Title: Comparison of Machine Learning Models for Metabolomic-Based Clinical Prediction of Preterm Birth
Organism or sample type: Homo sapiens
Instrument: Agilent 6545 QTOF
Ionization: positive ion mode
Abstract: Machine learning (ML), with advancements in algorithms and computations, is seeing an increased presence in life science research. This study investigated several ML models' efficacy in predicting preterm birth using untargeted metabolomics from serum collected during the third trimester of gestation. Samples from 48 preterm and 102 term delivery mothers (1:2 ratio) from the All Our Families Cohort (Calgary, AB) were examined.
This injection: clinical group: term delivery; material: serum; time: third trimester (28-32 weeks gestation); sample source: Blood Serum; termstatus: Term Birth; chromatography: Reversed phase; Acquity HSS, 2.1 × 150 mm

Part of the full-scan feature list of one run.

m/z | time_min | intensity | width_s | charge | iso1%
151.035 | 0.75 | 8.0e3 | 3 | 1 | 16
110.008 | 0.75 | 3.3e4 | 3 | 1 | 12
147.113 | 0.76 | 1.8e4 | 2 | 1 | 5
168.077 | 0.76 | 1.3e4 | 2 | 1 | 6
140.068 | 0.77 | 8.3e3 | 3 | 1 | 5
175.119 | 0.79 | 1.3e4 | 4 | 1 | 6
219.082 | 0.81 | 1.3e4 | 3 | 1 | 5
191.076 | 0.81 | 1.3e4 | 3 | 1 | 5
197.101 | 0.81 | 9.7e3 | 3 | 1 | 7
226.951 | 0.82 | 2.4e5 | 4 | 1 | 2
158.964 | 0.82 | 3.1e4 | 4 | - | -
90.976 | 0.82 | 2.9e4 | 4 | - | -
634.874 | 0.82 | 1.7e4 | 2 | 1 | 5
702.862 | 0.82 | 1.6e4 | 2 | 1 | 7
294.938 | 0.82 | 1.4e4 | 3 | 1 | 3
770.849 | 0.82 | 1.2e4 | 2 | 1 | 7
838.836 | 0.82 | 9.4e3 | 2 | 1 | 8
430.913 | 0.82 | 4.1e4 | 3 | 1 | 3
362.925 | 0.82 | 3.6e4 | 3 | 1 | 3
498.900 | 0.82 | 2.2e4 | 3 | 1 | 5
566.887 | 0.82 | 2.0e4 | 2 | 1 | 6
280.092 | 0.84 | 3.0e5 | 4 | 1 | 6
348.079 | 0.84 | 5.2e4 | 3 | 1 | 6
537.194 | 0.84 | 3.2e4 | 2 | 1 | 12
216.922 | 0.85 | 3.0e4 | 2 | - | -
218.919 | 0.85 | 7.5e3 | 2 | - | -
296.065 | 0.86 | 1.0e4 | 4 | 1 | 8
136.048 | 0.90 | 3.1e4 | 3 | - | -
184.094 | 0.90 | 1.2e4 | 2 | 1 | 6
104.107 | 0.90 | 7.7e5 | 7 | 1 | 4
115.036 | 0.94 | 6.9e4 | 6 | 1 | 2
166.084 | 0.94 | 2.0e4 | 7 | 1 | 7
118.123 | 0.95 | 4.2e5 | 8 | 1 | 4
100.112 | 0.95 | 1.1e4 | 8 | 1 | 8
113.107 | 0.95 | 1.0e4 | 3 | - | -
134.117 | 0.96 | 1.3e4 | 4 | 1 | 6
160.133 | 0.96 | 3.0e4 | 6 | 1 | 7
202.180 | 0.96 | 2.4e4 | 4 | 1 | 8
192.159 | 0.96 | 1.2e4 | 4 | - | -
203.053 | 0.97 | 3.7e4 | 12 | 1 | 5
140.068 | 0.98 | 4.3e4 | 9 | 1 | 5
229.154 | 0.98 | 2.8e4 | 6 | - | -
146.117 | 0.98 | 1.4e4 | 9 | - | -
162.113 | 0.99 | 3.9e5 | 9 | 1 | 5
280.092 | 0.99 | 1.5e5 | 6 | 1 | 5
114.066 | 1.00 | 1.2e5 | 9 | 1 | 3
258.110 | 1.00 | 1.4e5 | 7 | 1 | 6
118.086 | 1.01 | 1.4e5 | 10 | - | -
144.102 | 1.01 | 6.7e4 | 9 | 1 | 5
132.076 | 1.01 | 4.5e4 | 10 | - | -
173.092 | 1.02 | 8.0e3 | 8 | - | -
199.107 | 1.02 | 6.6e3 | 8 | - | -
130.049 | 1.02 | 9.3e3 | 10 | - | -
215.069 | 1.03 | 1.8e4 | 7 | - | -
214.071 | 1.03 | 6.6e3 | 8 | - | -
189.074 | 1.03 | 6.3e4 | 8 | 1 | 4
186.087 | 1.03 | 1.0e4 | 7 | 1 | 7
233.063 | 1.04 | 3.3e4 | 13 | 1 | 5
130.086 | 1.04 | 1.2e4 | 7 | 1 | 6
218.102 | 1.04 | 1.1e4 | 12 | - | -
132.102 | 1.07 | 3.3e4 | 10 | 1 | 5
116.071 | 1.08 | 6.0e4 | 10 | 1 | 4
259.024 | 1.15 | 9.7e3 | 8 | - | -
112.028 | 1.18 | 8.1e4 | 7 | - | -
177.007 | 1.23 | 1.3e4 | 5 | 1 | 4
191.052 | 1.23 | 2.4e4 | 4 | 1 | 4
140.068 | 1.23 | 7.9e3 | 3 | 1 | 6
189.073 | 1.25 | 1.1e5 | 4 | 1 | 4
118.086 | 1.26 | 4.6e5 | 4 | 1 | 4
72.080 | 1.26 | 6.2e4 | 4 | 1 | 3
160.132 | 1.26 | 8.1e3 | 4 | 1 | 9
169.035 | 1.27 | 1.4e5 | 4 | 1 | 4
150.058 | 1.27 | 1.1e5 | 3 | 1 | 4
137.045 | 1.27 | 9.9e4 | 3 | 1 | 4
130.086 | 1.27 | 7.5e4 | 3 | 1 | 4
280.138 | 1.27 | 5.6e4 | 3 | 1 | 8
186.087 | 1.27 | 2.6e4 | 2 | - | -
262.127 | 1.27 | 2.5e4 | 3 | 1 | 10
133.031 | 1.27 | 2.1e4 | 3 | 1 | 5
218.102 | 1.27 | 1.8e4 | 3 | - | -
134.117 | 1.27 | 1.2e4 | 3 | 1 | 6
198.073 | 1.27 | 9.6e3 | 6 | - | -
174.112 | 1.27 | 9.3e3 | 3 | - | -
192.159 | 1.27 | 9.0e3 | 3 | 1 | 8
202.107 | 1.27 | 8.1e3 | 3 | 1 | 9
216.097 | 1.27 | 7.7e3 | 3 | 1 | 13
232.117 | 1.27 | 6.9e3 | 4 | - | -
186.112 | 1.27 | 6.8e3 | 3 | - | -
121.051 | 1.27 | 4.3e5 | 4 | 1 | 4
182.081 | 1.27 | 3.1e5 | 3 | 1 | 7
136.075 | 1.27 | 7.3e4 | 3 | 1 | 8
220.117 | 1.27 | 6.3e4 | 3 | 1 | 6
165.054 | 1.27 | 4.7e4 | 3 | 1 | 7
202.180 | 1.27 | 3.9e4 | 3 | 1 | 8
173.092 | 1.27 | 3.0e4 | 4 | 1 | 6
311.195 | 1.27 | 2.7e4 | 4 | 1 | 12
123.044 | 1.27 | 2.4e4 | 3 | 1 | 7
215.016 | 1.27 | 2.0e4 | 4 | 1 | 5
119.048 | 1.27 | 1.3e4 | 3 | 1 | 8
100.075 | 1.27 | 1.2e4 | 3 | 1 | 5
190.107 | 1.27 | 1.0e4 | 4 | 1 | 8
147.043 | 1.27 | 9.1e3 | 3 | 1 | 9
91.054 | 1.27 | 9.1e3 | 3 | 1 | 8
113.107 | 1.27 | 8.5e3 | 3 | 1 | 6
95.049 | 1.27 | 7.0e3 | 3 | - | -
130.049 | 1.28 | 3.8e4 | 3 | 1 | 5
291.104 | 1.28 | 1.8e4 | 4 | 1 | 9
229.154 | 1.28 | 1.7e4 | 5 | 1 | 10
158.153 | 1.28 | 8.6e3 | 4 | 1 | 9
188.128 | 1.28 | 1.6e4 | 3 | - | -
294.153 | 1.29 | 1.9e4 | 5 | 1 | 10
276.143 | 1.29 | 6.2e3 | 5 | 1 | 13
129.052 | 1.29 | 1.9e4 | 7 | - | -
231.083 | 1.29 | 7.1e3 | 8 | - | -
217.067 | 1.30 | 7.2e3 | 7 | 1 | 8
159.027 | 1.31 | 9.7e3 | 8 | 1 | 6
187.057 | 1.32 | 1.3e4 | 7 | 1 | 7
135.003 | 1.32 | 1.2e4 | 7 | 1 | 4
156.138 | 1.36 | 1.1e4 | 9 | 1 | 10
86.096 | 1.39 | 1.3e5 | 7 | 1 | 7
133.105 | 1.39 | 5.2e4 | 7 | 1 | 6
171.062 | 1.44 | 8.0e3 | 15 | - | -
112.028 | 1.45 | 2.2e4 | 14 | - | -
157.047 | 1.47 | 1.0e4 | 4 | 1 | 6
158.963 | 1.48 | 7.9e3 | 13 | - | -
154.047 | 1.50 | 7.1e3 | 16 | 1 | 6
215.052 | 1.52 | 1.2e4 | 5 | - | -
243.083 | 1.52 | 6.2e3 | 12 | - | -
294.154 | 1.53 | 2.6e4 | 9 | 1 | 8
276.143 | 1.54 | 9.3e3 | 9 | 1 | 12
132.102 | 1.56 | 1.9e6 | 7 | 1 | 6
86.096 | 1.56 | 2.3e5 | 7 | 1 | 5
176.066 | 1.56 | 8.6e3 | 6 | 1 | 7
155.081 | 1.59 | 6.7e3 | 5 | 1 | 8
320.157 | 1.63 | 6.4e3 | 5 | 1 | 13
203.008 | 1.64 | 1.5e4 | 5 | 1 | 4
175.048 | 1.65 | 3.2e4 | 5 | 1 | 5
229.154 | 1.66 | 1.2e4 | 6 | 1 | 10
153.065 | 1.71 | 8.7e3 | 6 | - | -
116.070 | 1.71 | 8.2e3 | 6 | 1 | 5
172.097 | 1.72 | 3.3e4 | 4 | 1 | 8
228.084 | 1.73 | 1.4e4 | 6 | 1 | 7
289.088 | 1.74 | 1.5e4 | 4 | 1 | 8
168.063 | 1.74 | 7.4e3 | 5 | - | -
215.053 | 1.75 | 4.3e4 | 5 | 1 | 5
157.084 | 1.77 | 1.4e4 | 6 | 1 | 6
149.019 | 1.79 | 8.2e4 | 6 | 1 | 3
189.007 | 1.79 | 1.1e4 | 6 | 1 | 5
124.990 | 1.79 | 1.2e4 | 5 | - | -
154.047 | 1.81 | 1.5e4 | 7 | 1 | 7
235.048 | 1.82 | 1.2e4 | 8 | - | -
203.139 | 1.82 | 1.1e4 | 6 | - | -
173.079 | 1.85 | 7.2e5 | 7 | 1 | 5
187.058 | 1.90 | 1.7e4 | 5 | 1 | 5
259.078 | 1.90 | 8.5e3 | 7 | 1 | 9
118.086 | 1.92 | 1.3e4 | 12 | 1 | 6
140.068 | 1.96 | 5.3e4 | 9 | 1 | 4
231.083 | 1.96 | 8.8e3 | 7 | 1 | 7
147.003 | 1.97 | 8.6e3 | 9 | 1 | 5
169.047 | 1.97 | 4.8e4 | 8 | - | -
191.029 | 1.97 | 9.0e3 | 7 | 1 | 6
185.078 | 1.98 | 1.3e4 | 7 | - | -
289.088 | 1.99 | 3.6e4 | 6 | 1 | 7
212.089 | 2.01 | 1.0e4 | 7 | 1 | 9
418.192 | 2.02 | 2.2e4 | 6 | 1 | 14
234.133 | 2.03 | 1.8e4 | 13 | 1 | 9
100.112 | 2.06 | 6.3e4 | 5 | 1 | 5
199.057 | 2.12 | 7.0e3 | 9 | - | -
189.102 | 2.19 | 7.3e4 | 7 | 1 | 8
231.083 | 2.21 | 8.4e3 | 8 | 1 | 9
161.018 | 2.22 | 1.7e4 | 6 | 1 | 4
89.507 | 2.27 | 6.7e3 | 54 | - | -
186.112 | 2.36 | 1.1e5 | 5 | 1 | 7
245.099 | 2.40 | 1.1e4 | 9 | 1 | 8
130.086 | 2.42 | 6.5e3 | 6 | - | -
157.096 | 2.42 | 6.2e3 | 5 | - | -
194.079 | 2.44 | 4.3e4 | 17 | - | -
157.084 | 2.44 | 8.4e3 | 6 | - | -
209.092 | 2.44 | 6.6e3 | 7 | 1 | 10
234.133 | 2.45 | 3.6e4 | 11 | 1 | 9
305.146 | 2.47 | 7.4e3 | 35 | 1 | 15
131.049 | 2.53 | 1.1e4 | 7 | - | -
77.038 | 2.53 | 6.3e3 | 7 | - | -
107.049 | 2.54 | 8.6e3 | 7 | - | -
166.087 | 2.54 | 1.8e6 | 8 | 1 | 10
120.081 | 2.54 | 1.2e6 | 7 | 1 | 8
103.054 | 2.54 | 1.5e5 | 7 | 1 | 6
149.060 | 2.54 | 8.3e3 | 7 | 1 | 11
188.068 | 2.55 | 8.4e3 | 6 | 1 | 10
91.054 | 2.55 | 7.2e3 | 7 | - | -
227.089 | 2.62 | 1.3e4 | 12 | - | -
100.075 | 2.65 | 2.6e4 | 6 | - | -
122.057 | 2.65 | 1.0e4 | 7 | 1 | 6
158.117 | 2.67 | 6.9e3 | 5 | - | -
213.073 | 2.68 | 4.5e4 | 9 | - | -
132.102 | 2.69 | 1.4e4 | 8 | 1 | 7
154.084 | 2.70 | 7.5e4 | 7 | 1 | 4
198.073 | 2.70 | 1.3e4 | 9 | 1 | 8
183.062 | 2.79 | 3.7e4 | 5 | 1 | 5
168.063 | 2.81 | 7.7e3 | 5 | 1 | 7
